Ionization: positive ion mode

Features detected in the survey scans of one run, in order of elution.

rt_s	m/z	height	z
913	553.564	2.0e1	-
913	605.572	1.6e1	-
913	661.653	1.2e1	-
913	215.893	1.1e1	-
913	101.510	4.2e1	-
913	467.289	3.5e1	-
913	622.622	3.3e1	-
913	256.921	3.1e1	-
913	543.219	2.8e1	-
913	554.576	2.7e1	-
913	338.351	2.5e1	-
913	113.520	2.0e1	-
913	597.621	1.5e1	-
913	451.803	1.1e1	-
913	587.560	1.1e1	-
913	109.519	1.0e1	-
914	578.579	3.4e1	-
914	636.644	2.8e1	-
914	485.284	2.3e1	-
914	616.580	1.9e1	-
914	509.494	1.8e1	-
914	111.281	1.6e1	-
914	595.597	2.5e1	-
914	100.963	2.3e1	-
914	630.599	2.2e1	-
914	551.548	2.2e1	-
914	573.513	1.2e1	-
914	335.280	9.1e0	-
915	525.525	2.1e1	-
915	652.671	1.9e1	-
915	561.528	1.7e1	-
915	567.571	1.6e1	-
915	591.579	1.6e1	-
915	576.547	3.0e1	-
915	605.587	2.2e1	-
915	102.094	1.4e1	-
916	165.998	4.3e1	-
916	510.511	3.3e1	-
916	520.490	2.4e1	-
916	537.524	2.3e1	-
916	633.625	2.3e1	-
916	686.672	1.7e1	-
916	468.465	1.7e1	-
916	124.972	1.6e1	-
916	443.333	1.2e1	-
916	498.512	2.3e1	-
916	113.970	2.3e1	-
916	661.639	1.8e1	-
916	651.653	1.7e1	-
916	702.702	1.3e1	-
916	136.023	1.3e1	-
916	542.222	1.2e1	-
916	125.974	1.2e1	-
916	109.524	9.3e0	-
916	149.030	9.1e0	-
917	512.529	3.1e1	-
917	620.611	2.8e1	-
917	223.995	4.9e1	-
917	564.560	4.7e1	-
917	536.521	3.5e1	-
917	540.552	3.3e1	1
917	494.481	2.7e1	-
917	565.551	2.3e1	-
917	577.555	2.3e1	-
917	635.634	2.2e1	-
917	113.966	2.1e1	-
917	700.677	1.5e1	-
917	724.690	1.0e1	-
918	142.994	4.5e1	-
918	566.566	4.4e1	-
918	508.279	2.8e1	-
918	100.959	2.8e1	-
918	467.288	2.2e1	-
918	628.596	2.1e1	-
918	563.541	2.0e1	-
918	575.547	1.9e1	-
918	603.566	1.8e1	-
918	643.611	1.3e1	-
918	138.985	3.6e1	-
918	648.641	3.1e1	-
918	534.508	2.9e1	-
918	664.682	2.3e1	-
918	581.590	2.2e1	-
918	498.498	2.1e1	-
918	523.512	2.1e1	-
918	658.635	2.1e1	-
918	567.580	1.9e1	-
918	539.218	1.5e1	-
918	391.297	1.5e1	-
918	112.970	1.3e1	-
918	102.509	1.2e1	-
918	128.955	9.1e0	-
918	451.793	8.6e0	-
919	576.564	3.7e1	-
919	606.606	3.1e1	-
919	715.203	1.6e1	-
919	645.616	1.5e1	-
919	701.658	1.1e1	-
919	478.445	1.1e1	-
919	618.599	4.1e1	-
919	650.662	2.7e1	-
919	549.526	2.3e1	-
919	224.994	1.1e1	-
920	648.657	2.6e1	-
920	637.637	2.1e1	-
920	535.509	1.8e1	-
920	554.566	3.8e1	-
920	638.655	2.7e1	1
920	528.551	1.9e1	-
920	558.507	1.8e1	-
921	634.634	2.9e1	-
921	662.656	2.7e1	-
921	117.963	2.4e1	-
921	593.583	2.3e1	-
921	572.503	2.1e1	-
921	527.549	1.5e1	-
921	338.347	2.8e1	-
921	602.578	2.3e1	-
921	630.597	2.2e1	-
921	156.999	2.1e1	-
921	619.605	1.9e1	-
921	716.705	1.4e1	-
921	665.692	1.4e1	-
921	689.684	1.1e1	-
921	544.490	1.1e1	-
921	154.974	1.0e1	-
922	526.531	3.7e1	-
922	574.535	2.6e1	-
922	631.608	2.0e1	-
922	128.955	9.1e0	-
922	604.594	4.9e1	-
922	142.992	2.8e1	-
922	660.631	2.7e1	-
922	546.512	2.5e1	1
922	702.685	2.2e1	-
922	158.976	1.8e1	-
922	639.647	1.4e1	-
922	424.384	1.0e1	-
922	721.494	1.0e1	-
923	582.603	3.2e1	-
923	588.554	2.8e1	-
923	182.194	2.4e1	-
923	571.503	1.9e1	-
923	186.982	5.0e1	-
923	622.625	4.2e1	-
923	522.511	3.7e1	-
923	607.597	2.4e1	-
923	520.495	2.4e1	-
923	244.894	2.1e1	-
923	649.662	1.8e1	-
923	542.575	1.7e1	-
923	125.973	1.4e1	-
923	531.469	1.0e1	-
924	284.918	4.7e1	-
924	594.603	3.8e1	-
924	508.497	2.8e1	-
924	506.466	2.2e1	-
924	494.811	2.1e1	-
924	286.912	1.7e1	-
924	113.521	1.7e1	-
924	313.906	1.6e1	-
924	131.534	1.0e1	-
924	638.650	3.0e1	-
924	539.551	1.9e1	-
924	124.970	1.8e1	-
924	717.711	1.2e1	-
925	141.962	3.8e1	-
925	551.538	3.0e1	-
925	575.528	2.1e1	-
925	647.627	1.6e1	-
925	136.027	1.5e1	-
925	663.685	1.4e1	-
925	357.272	1.3e1	-
925	337.302	1.0e1	-
925	499.526	1.0e1	-
925	580.590	4.4e1	-
925	565.562	2.8e1	-
925	156.996	1.9e1	-
925	617.580	1.8e1	-
925	140.965	1.4e1	-
926	608.618	5.0e1	-
926	596.620	3.9e1	1
926	594.595	3.6e1	-
926	496.488	3.2e1	-
926	674.661	2.9e1	-
926	600.546	2.3e1	-
926	445.315	2.1e1	-
926	244.890	1.7e1	-
926	675.677	1.4e1	-
926	601.565	1.3e1	-
926	507.493	1.3e1	-
926	504.475	1.0e1	-
926	540.547	4.2e1	-
926	604.579	3.8e1	-
926	528.557	2.4e1	-
926	523.500	1.9e1	-
926	686.650	1.7e1	-
926	494.824	1.7e1	-
926	500.526	1.0e1	-
927	186.989	4.2e1	-
